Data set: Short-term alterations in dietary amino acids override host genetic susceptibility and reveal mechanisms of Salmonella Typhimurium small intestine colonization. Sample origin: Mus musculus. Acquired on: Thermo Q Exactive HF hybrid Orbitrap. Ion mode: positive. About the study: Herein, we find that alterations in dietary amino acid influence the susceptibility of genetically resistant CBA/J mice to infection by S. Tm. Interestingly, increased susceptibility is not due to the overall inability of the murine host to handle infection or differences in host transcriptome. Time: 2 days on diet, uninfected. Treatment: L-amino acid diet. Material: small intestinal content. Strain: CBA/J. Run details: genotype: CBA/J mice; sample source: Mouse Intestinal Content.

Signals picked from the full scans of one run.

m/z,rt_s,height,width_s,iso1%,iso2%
114.0661,207,1.5e7,1,-,-
137.0458,207,4.6e6,2,-,-
137.0458,208,5.1e6,1,6,-
533.3062,216,5.1e6,20,-,-
533.3492,216,4.2e6,6,-,-
533.3492,217,4.2e6,2,-,-
534.3283,219,2.5e8,21,16,-
533.3254,221,8.3e8,21,-,-
1031.5902,221,6.2e7,19,-,-
516.2990,221,1.0e8,34,30,4
1033.5951,221,1.3e7,19,-,-
499.2918,222,1.6e7,21,-,-
1048.6166,222,2.0e7,19,-,-
533.3493,222,6.7e6,7,-,-
535.3214,223,3.1e7,21,-,-
463.2705,223,5.6e6,20,-,-
1032.5933,224,3.8e7,19,-,-
1040.1034,224,3.8e6,17,121,-
498.2884,225,5.8e7,21,-,-
462.2671,225,1.9e7,21,-,-
1049.6197,225,1.2e7,19,-,-
536.3245,225,1.0e7,20,-,-
518.3053,225,4.9e6,32,-,-
1034.5934,225,4.1e6,19,-,-
133.3291,225,5.5e6,9,-,-
104.1070,226,2.7e7,1,-,-
104.1070,227,5.7e7,1,-,-
533.3494,227,5.4e6,4,-,-
536.3343,228,4.5e6,20,-,-
105.1104,229,1.4e7,2,-,-
104.1070,230,3.0e8,2,-,-
104.1070,231,3.7e8,1,-,-
105.1103,232,3.0e7,3,-,-
104.1070,234,7.0e8,2,-,-
104.1070,234,6.8e8,1,5,-
104.1070,236,6.8e8,3,-,-
148.1332,237,4.9e6,2,-,-
148.1332,238,7.2e6,1,-,-
104.1070,238,4.1e8,2,7,-
148.1332,239,9.5e6,2,-,-
104.1070,240,1.9e8,2,-,-
632.4051,240,1.0e7,6,32,6
148.1333,241,1.0e7,2,-,-
574.3521,242,6.5e6,7,30,-
104.1071,244,4.6e7,3,6,-
104.1071,250,1.3e7,2,-,-
112.0505,251,7.3e6,1,-,-
112.0505,251,8.2e6,1,-,-
112.0505,252,1.7e7,2,-,-
112.0505,253,2.2e7,2,-,-
104.1071,254,7.4e6,4,-,-
74.0964,254,3.6e6,5,-,-
112.0505,255,2.0e7,1,5,-
112.0505,255,2.2e7,2,-,-
228.0980,255,3.7e6,4,11,-
112.0505,256,2.0e7,3,-,-
112.0504,256,2.0e7,1,-,-
137.0459,257,7.8e6,2,-,-
455.1884,258,2.0e7,8,20,3
74.0964,258,3.7e6,2,-,-
496.1787,259,7.0e6,4,19,-
269.0880,259,6.1e6,2,-,-
74.0964,259,3.7e6,1,-,-
137.0459,259,1.8e7,1,-,-
74.0964,259,3.8e6,3,-,-
137.0458,260,2.1e7,2,6,-
269.0880,260,8.1e6,1,11,-
528.3170,260,4.0e6,13,27,5
141.0340,260,3.7e6,3,6,-
537.1688,261,4.1e6,5,22,-
526.3140,261,1.4e7,7,26,-
287.1461,261,5.6e6,4,11,1
74.0964,262,3.7e6,1,-,-
328.1362,262,1.2e7,6,13,1
137.0459,265,7.8e6,1,-,-
152.0568,271,1.3e7,2,-,-
563.3361,271,5.9e6,7,30,5
546.3096,271,5.3e6,7,30,4
152.0567,272,1.5e7,1,5,-
268.1040,273,5.7e6,3,11,1
152.0568,273,1.4e7,2,-,-
152.0568,276,8.1e6,1,-,-
152.0568,279,5.1e6,2,-,-
74.0964,280,3.7e6,3,-,-
137.0711,281,6.5e6,2,-,-
137.0710,282,9.8e6,2,-,-
74.0964,284,3.9e6,11,-,-
137.0710,284,1.2e7,5,8,-
146.0925,285,8.8e6,1,-,-
204.1231,285,5.9e7,6,10,1
146.0925,286,1.6e7,1,-,-
146.0925,288,2.1e7,4,6,1
120.0807,288,4.4e6,2,-,-
120.0807,289,1.3e7,2,-,-
120.0807,290,3.0e7,2,-,-
205.0972,291,4.7e7,6,12,-
188.0706,291,3.3e7,6,12,1
103.0543,291,4.5e6,2,-,-
208.1160,292,9.0e6,6,12,-
409.1869,292,4.5e6,4,23,3
